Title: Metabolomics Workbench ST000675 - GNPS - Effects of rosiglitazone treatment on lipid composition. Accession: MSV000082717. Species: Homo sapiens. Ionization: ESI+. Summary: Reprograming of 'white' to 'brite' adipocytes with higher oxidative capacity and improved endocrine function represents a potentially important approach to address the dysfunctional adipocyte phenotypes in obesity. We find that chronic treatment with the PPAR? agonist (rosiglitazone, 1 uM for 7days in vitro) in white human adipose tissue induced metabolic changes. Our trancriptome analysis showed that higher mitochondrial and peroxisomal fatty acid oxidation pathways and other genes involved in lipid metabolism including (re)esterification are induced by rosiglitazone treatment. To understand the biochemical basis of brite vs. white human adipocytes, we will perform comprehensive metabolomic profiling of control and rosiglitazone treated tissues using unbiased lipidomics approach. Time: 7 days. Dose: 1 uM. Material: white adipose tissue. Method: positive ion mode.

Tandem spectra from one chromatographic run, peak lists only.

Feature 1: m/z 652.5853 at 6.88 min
88.078 9
88.114 92
337.275 3
339.282 14
353.171 3
383.311 3
491.364 3
501.375 5
617.408 7
617.504 21
617.523 13
617.571 3
635.540 3
652.578 100

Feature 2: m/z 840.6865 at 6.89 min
279.232 8
467.374 50
493.384 8
495.399 9
507.364 100
509.379 14
549.381 7
575.495 8
591.493 59
655.561 97
745.593 13
763.604 54
805.642 70
822.661 16

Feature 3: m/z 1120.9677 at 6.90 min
283.225 5
285.243 17
309.276 7
311.257 20
337.274 18
521.455 47
521.487 5
539.459 5
547.465 59
556.489 23
565.480 12
582.504 100
1120.954 11
1120.983 9

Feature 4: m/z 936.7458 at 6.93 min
573.484 4
589.476 12
591.493 5
611.464 6
627.456 6
645.472 7
753.604 4
783.613 4
801.618 4
849.690 5
867.702 28
883.695 13
901.705 10
936.743 100

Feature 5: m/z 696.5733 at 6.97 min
381.310 6
383.319 22
409.327 18
409.343 9
423.312 22
425.315 6
451.325 5
563.463 26
581.538 36
591.499 54
614.451 6
614.480 8
679.544 16
696.580 100

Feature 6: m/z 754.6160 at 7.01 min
227.128 30
389.305 9
390.308 14
391.308 14
455.334 21
463.339 27
481.353 96
483.366 44
491.372 8
509.384 27
549.487 69
613.556 90
719.579 100
737.587 13

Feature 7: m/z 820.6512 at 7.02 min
184.074 43
507.403 4
521.380 5
535.440 3
547.399 4
617.508 4
635.580 9
679.569 10
762.597 100
785.583 4
785.617 4
802.616 6
802.664 5
803.633 11

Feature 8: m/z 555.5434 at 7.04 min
253.275 4
254.273 3
264.268 15
265.273 38
266.276 29
267.276 10
283.282 5
284.286 5
285.293 2
507.518 2
519.516 9
535.525 6
537.532 100
555.540 22

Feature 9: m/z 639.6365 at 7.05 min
88.113 43
264.267 9
335.164 2
510.182 10
510.305 3
534.523 26
552.532 13
566.247 3
622.311 32
622.399 7
622.418 3
622.440 2
622.567 4
639.635 100

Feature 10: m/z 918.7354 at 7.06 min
277.216 7
576.571 6
587.455 4
589.480 22
603.455 6
605.478 4
627.456 23
629.462 5
865.692 12
883.691 76
900.690 7
900.727 4
901.708 14
918.729 100

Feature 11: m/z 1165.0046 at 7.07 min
574.515 100
613.479 77
1165.002 59

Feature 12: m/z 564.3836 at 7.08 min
116.054 2
151.076 28
163.078 2
165.096 2
177.092 7
191.101 6
205.117 3
219.147 2
359.280 2
397.348 5
415.357 100
416.359 3
416.377 4
547.317 3

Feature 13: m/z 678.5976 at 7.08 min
88.073 5
88.113 38
309.283 7
314.283 9
334.164 2
580.542 16
643.526 15
661.427 54
661.534 22
678.602 100

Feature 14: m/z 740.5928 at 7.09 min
277.217 30
363.290 100
378.281 66
411.345 84
441.324 23
449.329 57
467.336 33
486.308 28
547.478 35
577.518 62
589.484 57
599.536 37
689.577 56
705.568 68

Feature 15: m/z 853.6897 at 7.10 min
493.381 8
518.393 9
522.396 18
533.425 8
574.474 15
606.553 17
613.466 7
620.523 11
752.538 12
800.659 69
818.627 8
818.656 8
835.636 8
853.691 100

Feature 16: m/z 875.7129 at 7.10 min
184.071 9
575.504 5
576.506 8
577.507 6
578.509 2
579.532 3
592.495 1
602.506 5
602.526 4
788.616 100
839.631 2
840.672 4
857.666 5
875.711 23

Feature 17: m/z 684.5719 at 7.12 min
257.211 9
313.255 16
335.257 8
337.273 82
339.289 6
387.288 44
389.302 8
411.315 8
439.337 10
467.373 20
493.423 78
495.441 16
649.516 33
667.526 100

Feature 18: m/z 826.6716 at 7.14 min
184.073 2
467.360 1
467.378 2
491.375 10
495.404 19
507.368 7
603.531 9
619.529 8
766.502 9
767.505 3
775.653 2
791.634 4
808.654 2
826.669 100

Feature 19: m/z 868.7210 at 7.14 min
463.336 20
467.374 27
477.356 22
481.386 20
519.440 18
547.467 29
559.435 20
575.494 17
683.592 20
733.595 20
797.649 17
799.676 100
815.676 59
833.680 29

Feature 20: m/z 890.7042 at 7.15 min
179.142 3
277.217 6
545.458 7
561.446 34
563.465 5
605.473 3
611.465 10
617.444 7
627.458 11
837.656 4
839.675 19
855.670 23
873.676 7
890.691 100

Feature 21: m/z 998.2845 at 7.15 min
266.996 2
281.054 7
309.261 2
341.016 13
355.071 16
371.100 22
415.038 3
429.081 10
445.115 14
503.096 4
507.368 2
618.508 7
963.238 3
998.286 100

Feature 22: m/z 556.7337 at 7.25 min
257.208 9
265.252 4
283.223 24
285.241 20
311.256 16
313.274 27
339.286 11
371.229 5
521.457 100
521.525 3
523.481 3
538.524 3
539.472 21
539.517 3

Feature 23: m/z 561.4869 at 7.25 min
212.208 2
285.242 6
286.245 15
287.247 19
288.251 9
313.278 5
314.278 13
315.280 17
316.283 12
524.473 4
525.485 10
526.479 85
544.490 8
561.489 100

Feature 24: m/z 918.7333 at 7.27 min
277.216 3
573.488 4
589.483 7
605.479 5
627.457 7
645.476 5
765.601 5
783.612 6
847.685 3
849.698 14
865.691 19
883.693 24
901.710 8
918.729 100

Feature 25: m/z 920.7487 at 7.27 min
277.214 4
575.499 6
589.478 16
591.496 23
605.476 11
629.474 34
647.490 5
761.589 4
785.622 4
851.706 7
867.706 16
885.710 57
903.723 13
920.744 100

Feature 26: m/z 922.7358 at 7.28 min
467.366 4
531.400 3
575.496 6
589.479 4
591.493 7
607.490 4
613.486 5
631.483 10
769.629 4
787.646 5
851.709 4
869.714 26
887.726 22
922.745 100

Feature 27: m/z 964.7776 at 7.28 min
601.515 4
611.464 3
615.494 5
617.513 4
619.525 3
633.513 3
640.621 4
645.469 3
787.607 3
893.726 4
895.729 14
911.731 10
929.733 3
964.767 100

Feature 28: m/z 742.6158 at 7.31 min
213.112 7
337.274 9
406.305 5
411.344 8
435.344 5
439.378 4
451.343 4
469.351 47
497.378 7
551.501 26
601.539 10
707.579 33
724.625 4
742.612 100

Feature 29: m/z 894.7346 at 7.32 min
467.371 10
489.356 6
503.370 17
507.402 6
547.470 18
585.450 9
727.589 6
741.605 9
759.608 15
823.681 10
825.695 46
841.688 25
859.696 7
894.733 100

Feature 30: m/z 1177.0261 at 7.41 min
311.258 24
313.274 9
337.271 3
339.289 23
549.486 51
567.496 5
575.502 48
584.522 32
593.511 13
610.537 100
1177.026 15

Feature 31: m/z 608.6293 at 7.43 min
261.221 14
311.259 21
313.274 53
335.262 20
337.274 36
339.298 21
383.142 17
440.205 26
495.268 18
496.267 59
551.329 22
552.331 61
573.483 100
591.494 35

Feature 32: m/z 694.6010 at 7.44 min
253.251 1
397.292 3
407.258 1
421.292 6
547.481 1
575.501 17
579.534 100
677.503 1
677.535 1

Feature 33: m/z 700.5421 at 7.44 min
285.244 8
313.274 15
403.278 4
405.300 29
409.324 6
411.347 16
427.341 43
455.370 25
455.398 5
523.473 31
595.476 15
665.574 60
683.587 23
700.552 100

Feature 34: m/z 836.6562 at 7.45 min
491.371 3
521.389 4
537.380 6
539.397 12
545.380 5
563.391 31
575.499 17
651.543 6
753.598 10
785.624 10
801.617 5
818.659 3
819.635 9
836.653 100

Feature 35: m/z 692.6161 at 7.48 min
83.087 5
100.078 2
100.114 31
319.193 20
320.196 15
376.228 7
495.266 6
551.315 3
577.519 33
607.405 3
632.455 13
632.472 12
663.472 2
692.615 100

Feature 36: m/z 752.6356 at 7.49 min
88.115 43
361.271 17
435.344 18
437.359 39
463.378 48
465.394 18
479.336 60
547.469 33
549.482 26
573.481 24
577.507 25
699.603 20
717.601 76
752.628 100

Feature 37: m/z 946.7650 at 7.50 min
264.267 20
586.590 13
601.520 10
604.602 92
615.498 11
617.519 11
622.609 14
629.480 21
631.490 22
877.722 14
893.704 12
893.730 12
911.727 46
928.705 100

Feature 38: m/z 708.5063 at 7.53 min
409.297 2
411.305 5
435.313 6
439.197 5
495.262 26
521.448 6
549.488 4
551.323 30
575.496 15
607.389 44
663.453 75
667.221 2
691.563 5
708.508 100

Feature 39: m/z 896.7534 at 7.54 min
467.376 11
477.353 8
481.387 8
491.368 9
505.386 10
547.474 12
575.501 9
587.462 11
733.594 10
761.625 12
825.687 9
827.704 43
843.705 23
896.746 100

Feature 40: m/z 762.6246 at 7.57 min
184.073 16
463.334 11
465.354 100
467.376 6
491.372 92
517.383 8
547.478 5
571.468 21
573.484 80
577.517 53
589.485 5
727.586 11
745.582 15
745.614 8

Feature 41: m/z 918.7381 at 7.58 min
179.143 8
277.216 19
573.485 26
589.481 91
591.494 7
605.476 6
611.464 28
627.460 39
645.471 10
865.686 10
867.703 56
883.698 48
901.706 6
918.729 100

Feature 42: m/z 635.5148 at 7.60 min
215.150 11
253.123 11
313.279 22
314.280 8
336.272 5
337.272 46
339.289 47
340.295 9
491.378 6
579.324 17
600.501 31
601.520 100
618.515 35
619.526 46

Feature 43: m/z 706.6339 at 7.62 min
74.098 1
88.077 3
88.114 49
114.095 1
309.275 1
449.319 1
450.256 2
519.441 1
565.548 2
646.427 1
673.459 2
689.484 3
689.552 2
706.628 100

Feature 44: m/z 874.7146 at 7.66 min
467.370 10
559.430 10
561.455 16
563.466 26
575.497 17
577.522 24
589.481 19
601.451 25
601.520 20
603.463 8
629.478 9
839.679 37
856.694 8
857.682 100

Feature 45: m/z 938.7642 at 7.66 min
313.276 7
467.374 20
491.374 6
507.401 14
531.405 7
547.400 7
575.505 17
589.483 8
591.498 9
613.483 11
853.728 28
869.721 15
920.754 11
938.761 100

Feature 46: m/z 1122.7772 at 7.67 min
264.260 4
264.269 7
283.265 5
588.609 4
600.611 6
618.611 62
636.627 8
780.660 4
942.714 7
942.756 7
1062.690 3
1104.760 38
1104.791 26
1122.786 100

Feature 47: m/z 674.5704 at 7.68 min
199.148 7
295.237 8
313.253 9
327.290 38
387.288 20
429.366 7
525.479 11
545.322 9
553.506 31
592.514 14
639.526 31
639.549 19
657.539 74
674.562 100

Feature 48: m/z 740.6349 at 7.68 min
425.326 7
425.369 6
451.380 17
453.359 7
453.396 9
466.366 8
467.370 15
495.397 6
547.477 9
549.481 22
705.585 6
705.614 12
723.610 12
740.629 100

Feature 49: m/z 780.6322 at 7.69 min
361.273 24
420.324 17
481.352 24
483.332 10
491.413 4
507.366 100
549.490 5
551.503 12
575.501 11
577.515 25
601.519 6
639.566 9
745.620 10
763.607 10

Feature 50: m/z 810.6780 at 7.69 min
491.373 32
495.404 100
509.380 75
510.381 19
511.372 26
519.411 17
536.403 25
537.393 40
577.522 26
579.525 25
603.531 44
621.543 58
775.624 40
793.651 31

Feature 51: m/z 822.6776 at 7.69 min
465.357 4
489.349 4
491.376 4
493.426 3
523.396 14
531.403 7
549.413 11
549.491 5
573.481 5
577.518 9
603.539 4
787.647 15
805.646 12
822.671 100

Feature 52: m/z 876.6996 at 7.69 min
184.074 4
547.464 3
563.466 11
573.487 4
577.514 9
585.451 5
587.467 4
589.480 7
603.465 3
603.533 10
825.672 4
841.691 13
859.689 16
876.693 100

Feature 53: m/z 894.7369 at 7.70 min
547.473 7
549.487 5
563.467 36
575.502 5
587.466 27
591.499 28
603.461 34
631.493 3
825.698 4
841.693 6
843.703 16
859.698 17
877.701 2
894.736 100

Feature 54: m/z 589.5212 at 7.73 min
95.086 1
239.235 1
258.249 1
313.274 9
314.277 23
315.280 28
316.281 16
551.508 1
552.506 4
553.513 5
554.511 55
571.530 1
572.522 5
589.521 100

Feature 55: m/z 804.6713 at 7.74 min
184.074 13
491.412 15
505.354 17
507.407 11
515.409 9
517.417 11
531.400 28
577.524 15
589.478 10
599.496 11
619.561 12
769.626 100
787.633 32
787.665 13

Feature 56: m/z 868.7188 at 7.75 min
309.279 7
453.359 3
523.469 21
549.487 3
559.430 4
577.443 7
605.473 5
693.566 4
799.679 12
815.670 6
816.681 7
833.684 5
851.654 35
868.706 100

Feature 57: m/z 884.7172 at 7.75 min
491.372 2
521.454 2
523.467 16
549.485 3
559.432 3
577.448 2
587.466 3
693.568 2
799.681 4
815.665 16
816.689 2
866.702 3
867.706 3
884.712 100

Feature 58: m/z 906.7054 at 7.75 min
547.469 5
575.497 5
589.478 6
591.494 6
597.479 5
599.505 2
601.505 2
615.472 3
617.506 3
853.724 74
871.725 14
889.710 3
889.757 2
906.703 100

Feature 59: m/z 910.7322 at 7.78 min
489.355 2
491.375 2
549.487 16
551.496 2
585.451 3
587.469 2
603.463 2
619.467 2
823.687 2
825.698 3
841.685 18
857.748 2
892.722 2
910.730 100

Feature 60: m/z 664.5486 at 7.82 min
313.274 28
314.277 43
315.278 35
316.271 10
339.289 15
367.284 12
369.300 22
390.308 34
391.309 27
405.298 15
559.467 11
577.518 17
629.538 73
647.550 100

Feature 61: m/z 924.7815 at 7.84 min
467.372 15
491.372 18
505.388 14
575.503 27
599.502 10
615.496 14
633.507 10
747.611 8
761.624 15
853.722 10
855.741 58
871.734 21
889.737 7
924.778 100

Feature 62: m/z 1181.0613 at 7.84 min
309.279 2
310.284 1
313.274 41
339.289 33
551.503 73
569.511 5
577.518 75
586.536 26
595.529 16
612.555 100
1181.060 20

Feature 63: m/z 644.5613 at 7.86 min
227.180 6
240.269 5
241.163 4
269.228 4
293.226 11
311.234 18
329.247 5
361.274 45
385.274 17
387.289 100
609.517 22
626.580 6
627.529 65
644.554 87

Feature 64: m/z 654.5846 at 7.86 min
353.268 10
354.272 22
355.279 25
356.289 20
357.292 14
380.290 13
381.299 55
382.303 94
383.306 100
479.401 10
521.450 18
548.474 23
549.478 99
577.508 44

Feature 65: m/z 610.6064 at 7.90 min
71.086 2
95.085 2
257.250 2
263.236 4
311.260 9
313.275 42
337.272 39
339.288 14
355.078 2
573.644 1
575.505 100
577.516 4
593.504 7
593.540 2

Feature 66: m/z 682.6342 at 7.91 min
88.078 12
88.114 100
339.299 7
355.292 6
379.282 9
383.307 11
437.319 5
553.328 17
577.563 6
609.389 14
664.609 15
665.448 44
665.472 23
665.569 8

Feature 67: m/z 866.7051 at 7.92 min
521.456 8
523.470 22
559.433 13
575.425 8
587.467 7
593.437 13
603.460 6
621.468 6
693.563 10
745.597 6
815.672 30
831.666 16
849.680 16
866.704 100

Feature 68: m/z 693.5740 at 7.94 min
59.064 12
263.224 1
295.190 1
321.210 8
339.288 6
377.242 2
437.337 1
578.504 2
578.534 3
603.530 11
633.476 6
633.499 1
693.567 100

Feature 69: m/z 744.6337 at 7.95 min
313.275 21
341.304 6
411.309 5
443.340 4
453.345 5
453.360 10
471.368 45
551.506 51
603.524 13
643.537 8
709.599 14
709.623 5
742.210 5
744.633 100

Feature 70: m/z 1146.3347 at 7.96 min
207.029 2
309.272 3
341.014 7
355.071 17
371.102 8
429.087 11
445.110 6
503.107 5
519.135 2
577.147 2
593.167 2
1111.226 3
1111.291 10
1146.324 100

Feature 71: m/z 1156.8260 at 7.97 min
266.284 4
309.278 18
560.570 4
578.576 25
579.571 3
579.594 8
652.669 4
653.655 13
1139.783 5
1139.834 16
1148.305 7
1148.332 2
1153.096 2
1156.821 100

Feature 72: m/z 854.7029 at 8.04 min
495.367 21
503.367 3
521.383 26
523.469 12
551.497 2
563.464 16
577.519 23
591.491 7
759.609 5
766.571 3
777.622 6
819.695 11
837.717 3
854.695 100

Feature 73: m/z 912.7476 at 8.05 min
275.200 2
313.274 2
467.373 3
491.370 3
549.486 7
551.504 16
587.465 7
605.475 5
721.595 2
827.710 4
843.706 14
844.708 2
894.737 2
912.745 100

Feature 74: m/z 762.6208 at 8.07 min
155.109 5
184.073 2
463.346 4
465.356 1
467.375 8
489.356 17
491.366 2
573.487 73
575.504 5
577.522 8
591.493 1
603.534 1
745.609 4
762.622 100

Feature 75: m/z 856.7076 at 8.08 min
497.378 33
522.381 19
523.397 42
539.432 55
565.446 100
577.521 58
579.518 18
761.627 28
778.650 14
796.601 13
821.666 83
838.703 14
839.662 22
839.698 15

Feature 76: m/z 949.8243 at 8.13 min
602.519 23
604.539 19
615.499 21
616.500 36
617.514 49
618.517 100
620.530 28
631.492 24
632.494 53
880.743 15
896.744 40
898.750 66
914.750 93
932.724 19

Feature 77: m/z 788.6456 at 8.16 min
453.352 4
454.363 5
455.362 4
489.356 5
491.373 4
493.383 4
515.372 2
553.506 2
599.504 27
601.510 3
603.535 20
753.648 3
771.634 3
788.639 100

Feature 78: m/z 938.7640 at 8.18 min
275.201 4
467.373 3
491.374 4
575.501 3
577.519 27
587.466 6
605.474 3
613.482 8
631.492 5
851.705 4
853.725 7
869.721 30
920.752 5
938.760 100

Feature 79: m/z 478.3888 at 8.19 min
88.114 100
222.796 7
222.907 10
227.190 12
249.830 3
281.054 13
337.279 9
478.389 40

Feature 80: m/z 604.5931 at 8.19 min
236.202 2
254.211 1
264.268 21
266.278 2
268.306 1
282.280 5
293.213 1
339.292 1
340.357 9
441.310 2
586.587 34
587.526 1
602.654 1
604.599 100

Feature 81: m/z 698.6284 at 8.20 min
88.113 44
309.279 5
310.281 5
311.284 3
313.274 1
397.288 1
425.326 7
439.374 3
467.403 4
495.437 6
523.483 1
551.499 20
579.529 3
698.621 100

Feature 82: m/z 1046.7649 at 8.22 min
307.256 1
309.280 11
375.220 1
601.516 1
603.532 4
608.468 1
639.434 1
654.549 1
655.546 1
656.554 1
656.582 2
1028.828 1
1038.242 4
1046.763 100

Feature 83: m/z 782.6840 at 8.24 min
465.394 19
467.390 59
491.409 42
493.426 34
495.439 25
509.417 13
519.440 15
547.470 19
549.488 23
575.506 16
577.514 41
747.647 31
765.656 28
782.677 100

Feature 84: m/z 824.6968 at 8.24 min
493.423 11
495.439 7
517.423 9
521.455 19
523.400 7
533.417 11
545.455 8
549.486 7
561.450 6
573.484 5
577.520 5
773.663 12
789.657 14
824.694 100

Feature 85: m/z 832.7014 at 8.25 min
517.424 5
519.441 21
535.433 11
543.437 6
545.454 7
547.471 12
561.448 15
573.485 8
589.480 5
615.494 10
779.647 4
797.661 66
815.669 9
832.695 100

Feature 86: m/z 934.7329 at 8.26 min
467.373 3
491.370 4
575.502 13
601.515 3
603.519 3
615.494 2
616.505 2
617.510 7
619.521 5
810.646 2
881.756 6
899.752 13
917.736 3
934.732 100

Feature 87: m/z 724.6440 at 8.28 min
88.114 56
339.293 1
425.325 4
451.342 10
465.396 5
467.407 2
468.375 1
479.370 1
493.423 5
521.454 9
549.484 4
577.520 38
605.550 3
724.635 100

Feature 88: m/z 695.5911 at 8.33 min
59.064 15
328.300 1
381.296 1
383.314 1
407.246 1
408.254 1
409.332 1
463.378 1
575.502 1
579.534 2
580.536 45
604.596 1
678.530 1
695.585 100

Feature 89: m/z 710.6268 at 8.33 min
74.098 16
88.115 12
437.324 5
465.354 3
467.405 1
523.469 4
587.586 2
600.506 3
605.587 3
622.489 2
675.569 2
693.581 5
693.625 2
710.620 100

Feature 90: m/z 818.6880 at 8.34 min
505.428 4
519.401 36
521.418 14
545.411 3
547.435 3
549.491 4
575.507 3
577.514 3
599.508 5
601.516 15
615.497 4
617.515 4
801.658 18
818.681 100

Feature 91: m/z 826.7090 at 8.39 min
467.372 29
493.386 55
495.440 5
496.446 4
497.447 3
535.428 6
549.486 5
551.500 10
577.516 32
579.522 4
791.673 23
808.692 5
809.659 4
826.699 100
